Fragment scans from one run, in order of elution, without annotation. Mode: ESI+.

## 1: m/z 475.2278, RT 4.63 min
high (above 30% of base peak) | 418.164 419.166 475.231
mid (5-30%) | 147.020 363.102 417.164
low (below 5%) | 148.023 149.023 165.030 210.992 229.006 307.041 335.181 361.100 362.096

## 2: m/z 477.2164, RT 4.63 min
high (above 30% of base peak) | 335.178 361.097 417.160
mid (5-30%) | 215.142 223.052 271.207 279.115 305.035 477.220
low (below 5%) | 159.079 193.042 213.163 243.175 297.129

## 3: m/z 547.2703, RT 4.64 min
high (above 30% of base peak) | 547.274
mid (5-30%) | 59.063 413.266
low (below 5%) | 74.100 75.100 225.151 247.206 485.361

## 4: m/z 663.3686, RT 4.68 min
high (above 30% of base peak) | 621.308 663.365
mid (5-30%) | 335.187 509.185 565.257 566.239 622.306 622.339
low (below 5%) | 59.061 59.069 184.074 223.058 335.172 510.198 603.332 603.400 605.346 627.425

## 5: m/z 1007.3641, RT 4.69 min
high (above 30% of base peak) | 1007.356
mid (5-30%) | 386.213 386.961 387.214 387.280 621.306 622.306 622.337 643.292 697.436 895.229 947.385 977.264
low (below 5%) | 173.131 269.106 386.027 443.249 510.182 643.342 644.314 945.279 947.431

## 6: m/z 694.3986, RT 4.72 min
high (above 30% of base peak) | 694.401
mid (5-30%) | 74.098 579.536
low (below 5%) | 509.185 621.313 622.315

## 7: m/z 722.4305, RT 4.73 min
high (above 30% of base peak) | 621.313 722.425
mid (5-30%) | 102.128 509.186 565.249

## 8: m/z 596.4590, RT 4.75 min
high (above 30% of base peak) | 151.075 417.375 596.455
mid (5-30%) | 398.395 399.402 515.476 543.403 543.446 543.483 561.487 579.494
low (below 5%) | 180.086 244.211 257.228 281.246 397.387 398.380 399.380 463.390 525.486 578.503 594.550

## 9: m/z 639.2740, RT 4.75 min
high (above 30% of base peak) | 566.252 622.314
mid (5-30%) | 223.053 271.207 272.210 279.115 280.119 335.178 336.182 453.124 454.128 509.186 510.189 565.249 621.311
low (below 5%) | 215.144 224.056 620.336 623.358 623.754 623.951 624.326

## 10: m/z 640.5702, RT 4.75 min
high (above 30% of base peak) | 567.256 623.318
mid (5-30%) | 336.182 454.128 455.131 510.190 511.193 566.254 622.316
low (below 5%) | 223.053 224.056 271.206 272.210 273.213 279.116 280.119 281.121 335.179 337.185 509.186

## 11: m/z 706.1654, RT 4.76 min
high (above 30% of base peak) | 225.064 343.018 345.017 355.069 357.062 358.070 359.073 371.102 372.105 373.100 374.104 375.101 431.090 433.082 447.120 448.126 449.132 645.296 671.173
mid (5-30%) | 223.065 430.089 646.329

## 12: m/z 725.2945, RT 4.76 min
high (above 30% of base peak) | 643.294 725.293
mid (5-30%) | 624.320 684.232
low (below 5%) | 621.316 623.320

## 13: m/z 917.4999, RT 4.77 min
high (above 30% of base peak) | 621.311 622.314 639.342
mid (5-30%) | 565.248 566.252 638.341 917.498
low (below 5%) | 509.188 510.189

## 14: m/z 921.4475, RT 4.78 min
high (above 30% of base peak) | 643.294 921.448
mid (5-30%) | 301.141

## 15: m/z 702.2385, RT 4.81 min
high (above 30% of base peak) | 341.017 355.070 371.101 429.089 445.119 644.297
mid (5-30%) | 223.063 266.999 281.052 297.082 315.094 519.143 643.293 667.180
low (below 5%) | 149.045 207.032 463.133 503.113 651.152 685.188

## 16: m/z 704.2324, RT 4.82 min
high (above 30% of base peak) | 373.101 431.088 644.295
mid (5-30%) | 223.064 281.050 297.082 341.017 342.021 343.017 355.071 356.071 357.070 371.102 372.102 429.085 430.092 445.120 446.121 447.121 643.297 669.176
low (below 5%) | 283.051

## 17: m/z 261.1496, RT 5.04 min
high (above 30% of base peak) | 98.976 201.024 261.152
mid (5-30%) | 54.991 98.993 99.975 99.985 131.061 140.004 140.996 141.007 159.004 159.029 159.042 159.998 160.017 160.037 201.063 220.097
low (below 5%) | 200.059

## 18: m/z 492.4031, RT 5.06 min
high (above 30% of base peak) | 102.128 492.399
mid (5-30%) | 59.063
low (below 5%) | 60.083 101.072 391.280 475.187 475.301

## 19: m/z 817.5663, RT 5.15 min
high (above 30% of base peak) | 632.334 688.395
mid (5-30%) | 163.111 219.174 470.229 576.272 697.533 713.501 744.461 759.572 800.520
low (below 5%) | 184.073 503.294 670.379 697.508 757.549

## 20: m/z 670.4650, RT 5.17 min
high (above 30% of base peak) | 385.296 519.360 635.526 653.441 653.477 670.466
mid (5-30%) | 119.085 129.052 135.079 239.244 501.359 519.380 533.493 653.513
low (below 5%) | 151.074 239.233 653.381

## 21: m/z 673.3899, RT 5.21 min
high (above 30% of base peak) | 184.074
mid (5-30%) | 59.061 615.182 655.513 656.493

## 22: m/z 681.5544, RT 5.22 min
high (above 30% of base peak) | 681.554
mid (5-30%) | 498.489 621.311 622.481
low (below 5%) | 59.063 453.114 468.463 474.467 492.469 509.180 565.247 622.304 664.460

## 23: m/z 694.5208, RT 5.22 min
high (above 30% of base peak) | 579.532 694.517
low (below 5%) | 474.468 492.465 492.490 654.417 664.975 664.996 677.578

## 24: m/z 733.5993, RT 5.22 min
high (above 30% of base peak) | 675.546
mid (5-30%) | 184.073 733.596

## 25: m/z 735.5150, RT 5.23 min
high (above 30% of base peak) | 677.554
mid (5-30%) | 184.072 185.077 514.456 617.177 676.551 697.529 705.504
low (below 5%) | 186.078 459.767 552.485 638.438 638.457 675.223 675.529 676.458 676.485 697.568 717.310

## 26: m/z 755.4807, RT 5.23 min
high (above 30% of base peak) | 697.529 755.488
mid (5-30%) | 514.452 638.454
low (below 5%) | 184.070 365.145 572.497

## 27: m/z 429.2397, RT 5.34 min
high (above 30% of base peak) | 429.245
mid (5-30%) | 165.091 370.260
low (below 5%) | 59.062 89.118 100.040 137.096 149.126 163.118 171.113 177.092 179.102 184.073 266.254 279.271 341.015 369.234 399.234 401.336 411.376 412.375

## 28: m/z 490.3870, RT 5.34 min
high (above 30% of base peak) | 100.112
mid (5-30%) | 391.284 455.312 455.350 472.320 473.308 473.380
low (below 5%) | 55.056 83.086 101.056 118.039 149.017 211.079 242.145 417.253

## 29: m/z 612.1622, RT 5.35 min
high (above 30% of base peak) | 281.052 297.083 355.071 612.169
mid (5-30%) | 207.031 223.065 299.066 371.108 373.082 595.146
low (below 5%) | 73.048 248.992 266.999 371.093 487.064

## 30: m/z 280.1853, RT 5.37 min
high (above 30% of base peak) | 149.023 150.026
mid (5-30%) | 205.085 206.089
low (below 5%) | 121.028 122.032

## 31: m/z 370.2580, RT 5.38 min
high (above 30% of base peak) | 370.260
mid (5-30%) | 162.948 262.254 335.305 353.345 361.254
low (below 5%) | 57.073 79.056 86.101 86.106 88.114 118.924 136.930 180.956 184.071 222.016 240.033 340.719 361.282

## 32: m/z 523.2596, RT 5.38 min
high (above 30% of base peak) | 523.264
mid (5-30%) | 107.047 159.081 215.084
low (below 5%) | 131.085 133.066 159.017 159.030 253.117 505.407

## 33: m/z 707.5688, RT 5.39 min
high (above 30% of base peak) | 707.570
mid (5-30%) | 524.502 648.496
low (below 5%) | 429.247 494.493 500.486 500.504 518.501

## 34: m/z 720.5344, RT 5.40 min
high (above 30% of base peak) | 720.533
mid (5-30%) | 500.478 518.498 621.355 690.999
low (below 5%) | 184.072 185.072 391.288 461.787 579.527 616.181 650.402 654.415 661.458 680.430 691.516 718.249

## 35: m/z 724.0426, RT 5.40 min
high (above 30% of base peak) | 540.475 664.469 665.471
mid (5-30%) | 541.477 724.044
low (below 5%) | 146.980

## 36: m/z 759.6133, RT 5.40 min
high (above 30% of base peak) | 701.561
mid (5-30%) | 184.073

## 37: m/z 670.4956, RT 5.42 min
high (above 30% of base peak) | 653.444
mid (5-30%) | 119.085 519.368
low (below 5%) | 385.297 533.365

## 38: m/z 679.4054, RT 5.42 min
high (above 30% of base peak) | 59.062 184.073 621.349
mid (5-30%) | 185.075
low (below 5%) | 677.212

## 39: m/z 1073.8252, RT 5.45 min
high (above 30% of base peak) | 723.544 1073.816
mid (5-30%) | 540.475 664.468 724.553
low (below 5%) | 664.447 1056.492

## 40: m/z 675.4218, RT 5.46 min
high (above 30% of base peak) | 184.072 675.425
low (below 5%) | 657.536

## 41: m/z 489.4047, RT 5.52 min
high (above 30% of base peak) | 489.410
mid (5-30%) | 59.062 364.353
low (below 5%) | 99.091 204.983 211.097 222.977 273.119 301.143 317.107 335.113 369.238 377.120 377.138 429.261 429.329 431.352 431.376 445.012 454.354 471.416 471.439

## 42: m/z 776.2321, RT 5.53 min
high (above 30% of base peak) | 355.071 371.102 776.235
mid (5-30%) | 223.063 281.051 297.082 341.019 429.090 445.121 503.109 519.139 741.199
low (below 5%) | 147.065 184.073 207.033 221.085 267.000 389.112 415.036 725.167

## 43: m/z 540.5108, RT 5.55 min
high (above 30% of base peak) | 59.063 491.451 505.446 523.457
mid (5-30%) | 137.093 262.120 264.265

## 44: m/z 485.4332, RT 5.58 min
high (above 30% of base peak) | 485.432
mid (5-30%) | 59.062
low (below 5%) | 301.145 324.312 436.378 450.390 450.452 452.347

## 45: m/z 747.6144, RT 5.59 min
high (above 30% of base peak) | 689.561
mid (5-30%) | 184.073
low (below 5%) | 469.327

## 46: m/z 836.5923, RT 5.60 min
high (above 30% of base peak) | 778.537 836.597
mid (5-30%) | 184.073
low (below 5%) | 776.509

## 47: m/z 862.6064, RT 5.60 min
high (above 30% of base peak) | 804.556 862.606
mid (5-30%) | 184.073
low (below 5%) | 585.526 775.572

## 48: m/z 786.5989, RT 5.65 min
high (above 30% of base peak) | 786.601
mid (5-30%) | 184.073 219.174 220.176
low (below 5%) | 221.180 597.495 645.510 711.546 728.530 728.574 730.469 784.130

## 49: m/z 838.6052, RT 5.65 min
high (above 30% of base peak) | 780.551
mid (5-30%) | 184.074 578.520 838.605
low (below 5%) | 806.524

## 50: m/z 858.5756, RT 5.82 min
high (above 30% of base peak) | 858.574
mid (5-30%) | 544.337 757.560 800.583
low (below 5%) | 59.063 184.073 262.054 725.570 756.563 758.545 758.573 766.579 766.611 778.552 798.498 799.493 814.510 855.838

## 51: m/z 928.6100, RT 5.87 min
high (above 30% of base peak) | 651.541
mid (5-30%) | 540.300 824.524 830.567 870.580 870.624 911.539 911.578
low (below 5%) | 483.190 502.327 651.481 726.578 753.441 753.482 868.507

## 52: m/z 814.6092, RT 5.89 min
high (above 30% of base peak) | 756.557 814.607
mid (5-30%) | 184.073

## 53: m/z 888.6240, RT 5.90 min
high (above 30% of base peak) | 628.538 830.565
mid (5-30%) | 184.073 627.535
low (below 5%) | 341.308 342.310

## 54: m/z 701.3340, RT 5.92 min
high (above 30% of base peak) | 184.073
mid (5-30%) | 521.503
low (below 5%) | 86.091 124.998

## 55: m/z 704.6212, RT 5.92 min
high (above 30% of base peak) | 184.074 185.076
mid (5-30%) | 125.000 184.963 686.572 702.336
low (below 5%) | 86.098 184.856 627.491

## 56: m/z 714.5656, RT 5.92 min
high (above 30% of base peak) | 573.487 703.576
mid (5-30%) | 184.073 542.494 666.486 704.582

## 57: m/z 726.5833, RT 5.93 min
high (above 30% of base peak) | 543.495 667.490
mid (5-30%) | 542.497 666.489

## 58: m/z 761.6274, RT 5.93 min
high (above 30% of base peak) | 703.577
mid (5-30%) | 184.073 761.617

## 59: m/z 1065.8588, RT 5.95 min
high (above 30% of base peak) | 703.576 725.565 1065.856
mid (5-30%) | 184.074 666.484 726.555
low (below 5%) | 704.557 704.581

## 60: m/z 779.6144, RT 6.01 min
high (above 30% of base peak) | 596.474 720.467
mid (5-30%) | 146.980 184.072 574.492 595.471 719.468 777.065

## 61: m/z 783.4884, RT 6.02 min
high (above 30% of base peak) | 184.072 185.075
mid (5-30%) | 124.999 781.078
low (below 5%) | 86.097 503.331 520.340 521.345

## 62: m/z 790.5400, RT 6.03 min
high (above 30% of base peak) | 790.543
mid (5-30%) | 369.350 607.471 731.464
low (below 5%) | 184.073 404.392 502.329 585.488 649.514 751.564 778.540

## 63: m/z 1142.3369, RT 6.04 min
high (above 30% of base peak) | 725.556 751.579 804.552
mid (5-30%) | 542.478 666.480 726.556 745.472 752.559 752.585 766.550 778.533 779.516 779.544 802.533 805.572
low (below 5%) | 692.517 727.568 754.614 782.581 803.517 830.548 1138.695

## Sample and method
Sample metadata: method: positive mode QTOF; run type: pooled QC
Title: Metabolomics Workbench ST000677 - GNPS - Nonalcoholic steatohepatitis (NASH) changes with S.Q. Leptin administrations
